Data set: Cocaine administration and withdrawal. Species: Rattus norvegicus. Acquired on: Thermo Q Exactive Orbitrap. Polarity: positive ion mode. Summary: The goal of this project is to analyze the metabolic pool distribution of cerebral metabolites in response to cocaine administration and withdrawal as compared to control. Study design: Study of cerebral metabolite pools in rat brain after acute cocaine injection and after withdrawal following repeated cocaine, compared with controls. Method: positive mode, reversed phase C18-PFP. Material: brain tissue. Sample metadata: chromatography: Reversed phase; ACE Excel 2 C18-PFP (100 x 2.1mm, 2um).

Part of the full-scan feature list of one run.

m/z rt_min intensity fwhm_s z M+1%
424.4 6.03 3.8e4 3 - -
436.9 6.03 3.6e4 4 - -
315.8 6.03 3.3e4 6 - -
540.5 6.03 3.1e4 4 - -
200.9 6.04 1.5e5 20 - -
274.3 6.04 1.3e5 3 - -
334.7 6.04 8.7e4 3 1 26
160.4 6.04 7.9e4 3 - -
314.1 6.04 7.7e4 4 - -
242.8 6.04 7.6e4 3 1 28
314.8 6.04 7.2e4 3 - -
254.8 6.04 6.5e4 5 - -
274.9 6.04 6.1e4 5 - -
286.9 6.04 5.6e4 4 - -
192.9 6.04 5.0e4 2 - -
316.7 6.04 5.0e4 3 - -
313.1 6.04 4.8e4 7 - -
358.8 6.04 4.4e4 2 - -
678.3 6.04 4.3e4 3 - -
256.1 6.04 4.3e4 4 - -
356.7 6.04 4.2e4 3 - -
299.1 6.04 4.2e4 5 - -
191.1 6.04 3.7e4 3 - -
579.4 6.04 3.5e4 6 - -
179.1 6.04 3.5e4 4 - -
384.8 6.04 3.5e4 3 - -
302.9 6.04 3.3e4 4 - -
613.4 6.04 3.3e4 5 - -
425.0 6.04 3.3e4 6 - -
317.8 6.04 3.2e4 5 - -
194.4 6.04 3.0e4 3 - -
607.6 6.05 9.1e4 11 - -
682.2 6.05 8.0e4 4 1 62
314.0 6.05 6.8e4 4 - -
300.1 6.05 6.2e4 7 - -
249.0 6.05 4.0e4 4 - -
243.0 6.05 3.7e4 2 - -
578.3 6.05 3.6e4 8 - -
602.4 6.05 3.5e4 4 - -
438.3 6.05 3.4e4 3 - -
605.6 6.05 3.3e4 2 - -
248.3 6.05 3.2e4 5 - -
260.1 6.05 3.2e4 5 - -
318.8 6.05 3.1e4 6 - -
285.0 6.05 3.0e4 4 - -
96.2 6.05 6.5e4 5 - -
522.1 6.05 5.2e4 5 - -
868.4 6.05 4.5e4 13 - -
287.9 6.05 3.9e4 6 - -
697.4 6.05 3.7e4 5 - -
918.4 6.05 3.3e4 18 - -
320.8 6.05 3.1e4 7 - -
562.1 6.05 2.9e4 4 - -
262.2 6.06 3.3e4 12 - -
640.5 6.06 3.0e4 4 - -
409.1 6.07 5.6e4 3 - -
376.2 6.07 3.8e4 14 - -
523.6 6.07 3.2e4 3 - -
628.2 6.08 4.2e4 6 1 48
486.4 6.08 3.0e4 4 - -
728.3 6.10 7.6e4 4 1 55
708.3 6.10 6.4e4 5 1 57
313.6 6.10 5.1e4 3 - -
254.4 6.10 4.5e4 4 - -
631.5 6.10 3.0e4 5 - -
145.2 6.11 1.4e5 19 - -
690.1 6.11 7.7e4 12 - -
288.1 6.11 5.4e4 5 - -
707.6 6.11 3.6e4 3 - -
388.1 6.11 3.0e4 16 - -
697.9 6.12 4.6e4 4 - -
602.4 6.12 3.6e4 11 - -
413.4 6.12 3.2e4 4 - -
863.5 6.12 3.0e4 4 1 72
641.2 6.13 4.9e4 11 - -
663.2 6.13 4.2e4 4 - -
698.8 6.13 3.5e4 5 - -
792.4 6.13 1.0e5 14 1 64
642.0 6.13 8.9e4 11 - -
411.1 6.13 7.7e4 5 - -
393.2 6.13 6.2e4 4 - -
412.1 6.13 6.1e4 2 - -
405.0 6.13 4.9e4 3 - -
665.2 6.13 4.3e4 3 - -
415.0 6.13 4.1e4 3 - -
662.4 6.13 3.4e4 3 - -
692.1 6.13 3.3e4 7 - -
402.8 6.13 3.2e4 7 - -
892.6 6.13 3.1e4 7 - -
537.5 6.13 3.0e4 5 - -
862.2 6.13 3.0e4 3 1 77
612.4 6.13 3.0e4 18 - -
604.3 6.14 8.1e4 12 - -
369.4 6.14 6.8e4 13 - -
412.9 6.14 5.9e4 2 - -
515.2 6.14 5.9e4 4 1 48
591.2 6.14 5.5e4 5 - -
756.4 6.14 4.8e4 6 1 71
667.2 6.14 4.3e4 11 - -
664.4 6.14 3.5e4 10 - -
919.7 6.14 3.0e4 3 - -
419.2 6.14 3.0e4 11 - -
727.5 6.14 3.0e4 3 - -
654.3 6.15 9.5e4 5 1 50
300.7 6.15 7.5e4 8 - -
698.2 6.15 3.4e4 9 - -
713.7 6.16 3.2e4 9 - -
338.4 6.17 1.1e5 3 1 33
531.5 6.17 9.0e4 4 - -
636.3 6.17 5.1e4 8 - -
256.1 6.17 4.5e4 2 - -
354.4 6.17 3.4e4 4 - -
355.2 6.17 3.4e4 2 - -
666.2 6.18 7.2e4 17 - -
223.9 6.18 5.8e4 19 - -
606.4 6.18 5.2e4 13 - -
714.2 6.18 5.1e4 14 1 74
287.7 6.18 3.8e4 6 - -
406.1 6.18 3.1e4 7 - -
288.6 6.19 1.1e5 3 - -
101.2 6.19 8.3e4 16 - -
172.3 6.19 5.1e4 6 - -
605.4 6.19 4.3e4 14 - -
315.1 6.19 3.7e4 11 - -
598.2 6.19 5.4e4 4 1 58
780.4 6.19 4.0e4 4 1 70
663.6 6.19 3.6e4 7 - -
596.4 6.19 3.0e4 18 - -
314.3 6.20 7.0e4 12 - -
912.7 6.20 3.0e4 4 - -
423.1 6.21 5.1e4 4 - -
738.3 6.22 3.9e4 4 1 55
880.0 6.22 3.3e4 6 - -
288.2 6.22 8.1e4 4 - -
192.1 6.22 3.5e4 22 - -
251.0 6.23 9.5e4 8 - -
274.2 6.23 5.7e4 7 - -
313.1 6.23 4.0e4 6 - -
283.8 6.23 3.1e4 10 - -
270.3 6.23 3.0e4 4 - -
700.2 6.24 1.3e5 3 1 53
141.2 6.24 8.2e4 9 - -
657.6 6.24 8.0e4 5 - -
894.5 6.24 5.4e4 4 1 78
630.2 6.24 4.3e4 3 1 57
643.1 6.24 4.2e4 11 - -
218.2 6.24 4.2e4 7 - -
253.0 6.24 4.1e4 8 - -
234.0 6.24 3.7e4 21 - -
279.0 6.24 3.6e4 14 - -
322.0 6.24 3.3e4 2 - -
311.7 6.24 3.2e4 4 - -
299.1 6.24 3.1e4 4 - -
155.1 6.25 1.3e5 10 - -
684.2 6.25 3.6e4 5 - -
266.0 6.26 4.0e4 8 - -
634.3 6.26 3.5e4 2 - -
320.8 6.26 3.3e4 8 - -
306.9 6.26 3.2e4 6 - -
277.0 6.26 3.0e4 5 - -
326.5 6.26 2.9e4 6 - -
167.0 6.27 1.1e5 16 - -
211.9 6.27 5.8e4 11 - -
105.0 6.27 5.3e4 4 - -
265.0 6.27 4.1e4 7 - -
328.7 6.27 3.8e4 3 - -
204.1 6.27 9.2e4 4 - -
174.1 6.27 8.3e4 6 - -
202.0 6.27 5.2e4 13 - -
318.7 6.27 5.0e4 8 - -
578.1 6.27 4.6e4 4 1 59
260.9 6.27 4.1e4 3 - -
410.8 6.27 3.5e4 5 - -
586.1 6.27 3.3e4 2 - -
320.1 6.27 3.3e4 6 - -
580.0 6.27 3.3e4 4 - -
906.9 6.27 3.1e4 3 - -
232.0 6.27 3.0e4 19 - -
198.1 6.28 1.4e5 13 - -
172.2 6.28 8.8e4 4 - -
524.2 6.28 8.1e4 3 1 36
225.0 6.28 3.3e4 7 - -
287.2 6.28 3.1e4 6 - -
216.1 6.28 3.1e4 10 - -
528.6 6.28 3.0e4 4 - -
372.6 6.28 3.0e4 4 - -
286.1 6.29 5.9e4 2 - -
220.0 6.29 4.4e4 9 - -
305.9 6.29 4.0e4 3 - -
298.0 6.29 3.8e4 4 - -
237.1 6.29 3.7e4 20 - -
308.9 6.29 3.7e4 7 - -
284.9 6.29 3.5e4 4 - -
304.0 6.29 3.4e4 10 - -
290.0 6.29 3.3e4 8 - -
408.7 6.29 3.0e4 2 - -
506.0 6.29 3.0e4 3 - -
90.3 6.29 9.3e4 26 - -
295.8 6.29 8.6e4 5 - -
281.0 6.29 3.7e4 11 - -
267.0 6.29 3.5e4 7 - -
219.0 6.29 3.2e4 8 - -
297.0 6.30 4.5e4 8 - -
295.0 6.31 9.8e4 5 - -
123.2 6.31 3.7e4 11 - -
252.0 6.31 3.4e4 8 - -
221.1 6.31 3.4e4 7 - -
245.9 6.31 3.0e4 5 - -
311.9 6.31 3.0e4 5 - -
193.2 6.31 5.5e4 5 - -
223.0 6.31 4.4e4 26 - -
297.8 6.31 4.2e4 6 - -
294.0 6.31 3.2e4 9 - -
194.0 6.33 1.4e5 13 - -
95.3 6.33 8.0e4 6 - -
210.9 6.33 6.8e4 23 - -
212.7 6.35 1.4e5 11 - -
98.0 6.35 4.9e4 10 - -
221.9 6.48 4.0e4 34 - -
95.5 6.58 3.9e4 9 - -
